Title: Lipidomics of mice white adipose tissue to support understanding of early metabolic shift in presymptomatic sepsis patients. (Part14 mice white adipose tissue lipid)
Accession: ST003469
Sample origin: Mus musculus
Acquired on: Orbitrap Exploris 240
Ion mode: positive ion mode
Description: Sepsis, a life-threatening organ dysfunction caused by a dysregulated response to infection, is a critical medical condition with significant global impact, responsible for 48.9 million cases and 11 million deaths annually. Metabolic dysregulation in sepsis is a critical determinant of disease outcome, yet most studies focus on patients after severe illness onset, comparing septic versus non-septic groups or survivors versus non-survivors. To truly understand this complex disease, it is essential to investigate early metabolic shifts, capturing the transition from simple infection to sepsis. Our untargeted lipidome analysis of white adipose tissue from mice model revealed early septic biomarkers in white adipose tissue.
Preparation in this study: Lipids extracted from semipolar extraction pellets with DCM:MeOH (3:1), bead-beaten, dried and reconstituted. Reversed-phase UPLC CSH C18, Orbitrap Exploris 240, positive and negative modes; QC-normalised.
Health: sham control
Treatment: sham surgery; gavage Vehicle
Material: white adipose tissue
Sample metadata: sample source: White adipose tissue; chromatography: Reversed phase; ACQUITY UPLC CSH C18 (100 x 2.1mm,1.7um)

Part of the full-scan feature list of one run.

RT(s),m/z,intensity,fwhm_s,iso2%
786,615.496,1.3e7,6,14
787,610.541,4.2e7,5,9
787,634.541,2.7e7,5,-
787,662.572,7.4e6,10,-
787,690.603,6.8e6,5,6
787,664.551,2.8e7,6,10
788,682.540,3.0e7,8,13
788,774.253,1.2e7,5,64
788,720.614,1.0e7,8,-
788,495.477,1.2e7,5,8
788,690.567,1.2e7,4,-
788,568.566,9.4e6,5,9
789,512.504,9.9e6,5,-
790,620.525,6.2e7,6,-
790,625.480,1.2e7,6,-
791,1072.308,7.9e8,4,100
791,1128.370,4.7e7,5,107
791,1100.338,2.3e7,4,106
791,202.078,1.5e7,5,-
791,1114.349,1.4e7,5,89
792,746.569,3.9e7,5,12
792,657.484,1.1e7,4,17
792,1040.300,9.9e6,5,-
793,636.556,1.9e8,4,10
793,641.512,3.9e7,5,11
793,848.272,3.9e7,3,63
793,984.237,1.8e7,9,88
793,1041.301,1.1e7,4,53
793,722.629,9.3e6,4,-
794,652.552,9.4e6,5,11
794,708.614,7.6e6,4,-
796,632.525,2.0e8,4,10
796,637.481,3.2e7,4,10
796,403.284,2.1e7,4,4
796,653.454,1.3e7,4,15
796,660.555,1.0e7,4,-
798,642.546,3.2e7,4,11
798,536.613,7.8e6,4,-
798,617.455,7.0e6,5,14
799,596.525,1.3e8,5,8
799,601.480,2.5e7,5,8
799,341.305,1.9e7,5,-
799,652.587,1.8e7,5,11
799,670.541,1.2e7,5,14
799,519.477,1.1e7,4,8
800,367.321,1.7e7,6,-
800,652.551,1.2e7,4,11
800,708.614,8.2e6,4,14
800,684.557,7.2e6,11,-
801,622.541,1.9e8,6,10
801,658.541,4.2e7,8,-
801,678.603,3.7e7,6,12
801,627.496,3.6e7,6,10
801,664.588,1.5e7,6,11
801,517.462,1.3e7,5,-
801,643.470,1.1e7,5,14
801,650.572,2.1e7,6,-
802,716.583,2.7e7,4,16
802,829.680,2.0e7,5,21
802,1100.267,7.5e6,5,93
803,1044.204,1.1e7,5,99
803,467.446,5.3e7,4,7
804,608.525,4.8e7,4,-
804,613.481,1.0e7,5,-
805,702.567,5.1e7,3,-
805,758.629,1.3e7,4,-
805,707.522,1.1e7,3,-
806,644.562,2.5e7,4,11
806,670.541,2.5e7,4,12
806,627.535,1.2e7,3,11
806,649.517,7.1e6,4,9
808,558.510,7.4e6,5,8
809,652.552,1.2e7,4,12
809,984.237,3.9e7,5,84
809,639.496,2.0e7,5,-
809,1040.299,1.5e7,4,95
809,582.510,8.3e6,5,-
809,676.588,7.6e6,4,-
809,662.572,7.5e6,5,-
809,655.470,7.0e6,4,13
810,634.541,1.5e8,4,-
810,690.603,8.5e6,5,-
811,760.645,7.5e7,3,15
811,732.614,2.5e7,3,18
811,720.614,2.1e7,5,-
811,746.631,1.9e7,4,-
811,618.546,8.6e6,3,-
811,730.601,7.4e6,3,-
811,704.582,5.7e8,3,12
811,709.538,9.9e7,4,11
811,658.541,4.3e7,4,-
811,725.512,3.3e7,4,16
811,523.509,7.4e6,4,-
811,1396.087,7.3e6,3,47
812,924.270,3.5e7,3,77
812,678.567,1.4e7,10,15
812,646.541,1.1e7,5,-
813,727.584,1.7e7,3,-
813,730.573,1.1e7,3,9
814,966.317,2.3e8,3,83
814,1023.381,1.1e7,3,50
814,1022.380,9.9e6,3,-
814,584.525,7.3e6,8,-
814,610.541,3.4e7,4,9
814,982.258,1.4e7,3,-
814,615.496,7.3e6,4,-
815,728.583,3.6e7,7,-
815,660.555,1.6e7,7,-
815,733.538,6.9e6,6,-
816,813.684,6.6e7,5,16
816,1146.327,6.4e8,3,109
816,1202.389,5.6e7,3,-
816,202.078,1.8e7,5,-
816,1175.358,1.5e7,3,63
816,1174.356,1.3e7,3,-
816,1188.365,1.2e7,5,94
817,720.614,4.2e7,3,-
817,776.677,1.7e7,3,-
817,662.608,1.3e7,4,-
817,725.569,9.3e6,3,-
818,788.670,1.6e7,7,8
818,790.632,1.4e7,5,12
818,646.541,1.8e7,4,-
818,716.583,1.6e7,4,-
818,603.535,1.4e7,4,10
818,523.508,1.2e7,4,-
818,620.561,1.2e7,4,9
818,925.271,6.9e6,5,-
818,540.535,6.8e6,4,-
818,596.598,6.8e6,4,-
819,778.691,1.8e7,4,18
819,758.222,1.6e7,4,-
819,759.223,1.3e7,3,-
819,727.584,1.1e7,4,-
819,760.221,1.0e7,4,22
819,657.486,8.8e6,5,15
820,636.556,2.7e8,5,10
820,722.629,7.1e7,5,14
820,692.619,4.9e7,5,10
820,641.512,2.9e7,5,12
820,381.336,2.3e7,5,4
820,517.461,1.8e7,5,8
820,664.588,1.5e7,5,-
820,678.603,1.4e7,5,13
820,1134.254,9.0e6,5,99
820,666.567,2.0e8,4,11
820,671.522,2.2e7,4,10
820,708.614,9.2e6,5,37
820,687.497,8.6e6,4,-
821,730.598,3.8e8,4,13
821,786.661,6.2e7,5,-
821,735.553,4.8e7,5,-
821,694.597,8.5e6,4,17
822,736.545,2.7e7,32,-
822,751.527,2.2e7,5,18
822,772.646,1.9e7,8,-
822,758.629,1.8e7,5,-
822,584.525,1.5e7,4,-
822,341.305,7.9e6,4,-
822,816.648,7.6e6,6,16
822,612.556,1.9e7,4,10
822,842.663,1.0e7,5,11
823,660.556,1.3e7,4,-
824,746.629,1.4e7,10,-
824,716.583,1.3e7,4,-
824,760.644,9.5e6,5,-
824,662.572,9.4e6,6,-
824,718.598,1.3e8,4,-
824,922.291,2.8e7,3,-
824,774.660,2.5e7,4,19
824,723.554,2.4e7,4,12
824,739.527,9.0e6,4,18
826,924.272,2.3e7,3,78
826,684.556,2.5e8,4,12
826,638.572,4.0e7,3,11
826,689.512,3.3e7,4,13
826,705.486,1.3e7,4,17
826,427.284,1.1e7,4,-
826,712.587,1.0e7,3,13
826,643.527,8.6e6,3,10
826,726.603,6.9e6,4,12
829,734.630,1.5e7,6,-
829,710.572,7.9e6,5,-
829,622.541,1.8e8,4,-
829,718.598,1.3e8,4,14
829,627.496,2.8e7,4,-
829,723.554,2.3e7,4,13
829,365.269,1.1e7,4,-
829,648.556,1.1e7,9,-
829,678.603,9.4e6,5,-
829,739.527,8.5e6,4,18
829,643.470,8.4e6,4,16
830,692.583,8.9e7,8,12
830,748.645,1.7e7,10,-
830,1237.178,1.7e7,4,76
830,697.538,1.4e7,8,13
830,1236.177,1.3e7,4,-
830,650.609,1.2e7,4,-
830,1176.210,1.2e7,5,-
830,1292.239,1.1e7,4,-
830,1233.273,8.3e6,5,77
830,1075.288,7.4e6,3,64
830,632.598,6.7e6,4,9
831,664.588,9.9e6,6,-
832,756.614,1.2e7,4,-
833,680.583,5.1e7,4,12
833,736.644,1.5e7,6,13
833,1026.193,1.4e7,3,93
833,685.537,1.3e7,4,10
834,744.614,8.5e6,4,-
835,1248.374,9.9e6,4,-
836,1220.346,4.6e8,3,-
836,1276.408,5.1e7,4,-
836,801.685,1.1e7,5,18
836,1262.382,9.2e6,4,109
837,686.572,2.2e7,7,24
837,665.512,1.8e7,5,10
838,660.556,1.2e8,4,11
838,650.572,1.2e7,13,-
838,681.485,9.9e6,5,14
838,403.284,8.3e6,4,-
838,685.538,8.0e6,4,-
838,624.556,1.7e8,3,9
838,1040.336,1.3e8,3,92
838,680.582,4.4e7,3,11
838,629.512,3.4e7,4,9
838,369.336,2.4e7,3,3
838,519.477,1.7e7,3,7
838,645.486,1.1e7,3,13
838,1096.399,1.1e7,3,87
838,698.572,1.0e7,4,16
839,680.619,4.2e7,3,12
839,666.603,1.6e7,3,11
839,652.588,1.3e7,5,10
839,610.541,7.3e6,6,-
839,1056.277,7.0e6,4,98
840,758.629,1.6e7,3,-
841,730.598,1.7e8,4,-
841,786.660,4.3e7,3,-
841,735.553,2.9e7,4,-
841,772.645,1.4e7,3,-
841,751.527,1.1e7,4,-
842,1176.210,2.9e7,4,105
842,1232.273,1.3e7,3,-
842,676.588,1.2e7,5,-
842,706.598,9.3e6,6,-
842,1074.287,9.1e6,6,94
844,641.512,4.6e7,3,10
844,657.485,8.2e6,3,13
844,636.556,1.4e8,4,-
844,663.454,1.1e7,6,13
844,379.284,7.6e6,4,-
844,680.480,7.1e6,6,-
844,652.625,6.9e6,4,-
845,737.570,1.5e8,4,14
845,648.592,7.8e6,4,-
845,756.615,7.6e6,8,-
845,631.567,7.3e6,4,-
846,753.543,4.8e7,5,18
846,1452.149,2.2e7,3,47
846,202.078,1.2e7,5,-
846,732.614,1.5e9,3,13
846,788.676,2.2e8,4,16
846,1116.243,2.5e7,4,101
847,664.624,8.1e7,4,11
847,774.661,5.2e7,5,16
847,760.645,5.1e7,5,17
847,646.613,3.9e7,4,12
847,1328.226,6.8e6,8,42
848,997.311,1.6e7,3,53
848,996.309,1.5e7,4,-
848,495.477,8.2e6,5,-
848,662.572,2.8e7,4,-
848,638.608,1.0e7,4,12
848,686.607,1.0e7,4,13
848,620.598,7.1e6,4,13
849,1176.210,1.6e7,4,-
849,1233.274,1.1e7,3,72
849,1232.273,8.7e6,3,-
850,804.708,1.2e7,3,-
850,814.692,1.0e7,4,-
850,692.583,9.4e6,4,-
850,674.572,9.1e6,5,-
850,832.240,7.1e6,4,70
850,748.645,2.6e7,4,-
850,824.676,9.6e6,4,20
850,753.601,6.9e6,4,-
851,686.572,8.0e6,3,-
851,966.227,7.7e6,3,81
852,744.614,1.4e7,5,-
852,737.543,6.9e6,5,-
852,1294.364,2.9e8,3,-
852,1350.427,3.8e7,4,-
853,815.699,2.7e7,6,16
853,638.572,1.7e8,5,10
853,643.527,3.0e7,4,11
853,383.352,2.2e7,5,3
853,519.477,1.5e7,5,8
853,680.619,1.4e7,5,15
853,659.501,8.9e6,4,17
854,694.634,4.2e7,4,13
854,666.603,1.8e7,3,12
854,664.587,6.9e6,13,-
855,694.598,2.5e8,4,12
855,750.661,5.5e7,3,15
855,699.553,3.5e7,4,13
855,614.572,2.2e7,3,10
855,736.645,2.0e7,3,13
855,722.629,2.0e7,3,13
855,715.527,1.8e7,3,15
855,758.629,6.5e7,4,-
855,814.692,1.3e7,3,-
855,579.535,1.2e7,3,8
855,619.527,1.1e7,4,-
855,844.679,8.1e6,5,15
855,800.677,6.8e6,9,-
856,802.692,2.0e7,3,18
856,763.585,9.8e6,4,16
856,788.677,7.2e6,4,-
857,746.629,1.2e8,4,15
857,751.585,2.6e7,4,14
857,767.559,8.4e6,4,18
858,1114.355,1.2e8,4,103
858,1170.417,1.3e7,4,97
859,650.572,1.4e7,8,-
859,784.645,1.2e7,4,-
860,666.640,2.8e7,5,12
861,712.588,6.9e6,4,-
861,688.622,6.8e6,4,7
861,676.588,8.8e6,7,-
861,716.619,8.7e6,4,19
863,678.639,1.6e7,4,12
863,812.699,6.8e6,4,-
863,660.629,6.8e6,4,11
863,688.588,1.8e7,4,-
864,720.614,2.9e7,5,-
864,772.645,1.4e7,4,-
864,725.569,7.3e6,5,16
865,708.614,2.8e7,4,11
865,652.624,8.2e6,4,11
865,713.569,7.3e6,5,13
865,764.676,7.1e6,7,16
867,1368.384,1.9e8,3,-
867,1424.446,2.8e7,3,-
867,678.604,2.2e7,7,18
867,683.559,9.2e6,8,11
867,1070.329,8.1e6,3,106
867,657.543,7.9e6,10,10
868,652.588,2.0e7,9,-
869,648.607,2.4e7,4,13
871,798.660,2.0e7,4,20
872,758.629,1.1e7,4,-
873,704.619,1.2e7,10,-
875,1188.373,5.9e7,3,108
875,1244.436,7.6e6,5,-
876,802.693,1.5e7,5,-
876,760.645,8.3e7,3,15
876,765.601,2.4e7,4,15
876,816.708,2.1e7,4,20
876,781.575,9.6e6,4,22
878,786.661,5.6e7,5,21
878,791.616,1.3e7,6,18
878,842.723,1.1e7,6,-
878,832.739,7.8e6,4,-
879,776.676,1.5e7,4,-
880,1442.402,9.8e7,4,-
880,803.696,8.2e6,4,-
880,846.695,6.9e6,5,15
880,1498.465,6.8e6,4,-
883,872.711,7.7e6,5,16
884,678.604,8.8e6,4,-
884,727.585,7.1e6,4,12
885,722.629,2.2e7,4,12
885,778.692,8.2e6,4,19
886,642.603,1.5e7,4,11
886,647.559,1.1e7,4,12
887,798.661,7.5e6,4,-
890,748.645,1.1e7,8,-
890,1262.393,4.0e7,3,-
890,704.619,9.7e6,6,-
890,1318.455,9.4e6,3,-
891,800.676,6.6e7,4,16
891,805.632,1.6e7,4,17
891,856.739,1.5e7,4,21
891,754.649,9.6e6,4,17
891,774.660,7.4e6,4,-
892,680.619,1.7e7,5,12
892,685.575,7.4e6,5,13
896,772.685,1.5e7,22,-
896,762.697,1.2e7,5,13
896,706.635,4.5e7,5,13
896,699.596,2.7e7,8,13
896,711.590,2.1e7,6,13
896,721.578,7.5e6,7,15
904,788.676,4.4e7,4,16
904,793.632,1.4e7,4,26
904,844.739,1.2e7,4,19
904,812.655,2.8e7,3,14
904,1336.411,2.3e7,4,-
905,817.610,7.3e6,4,13
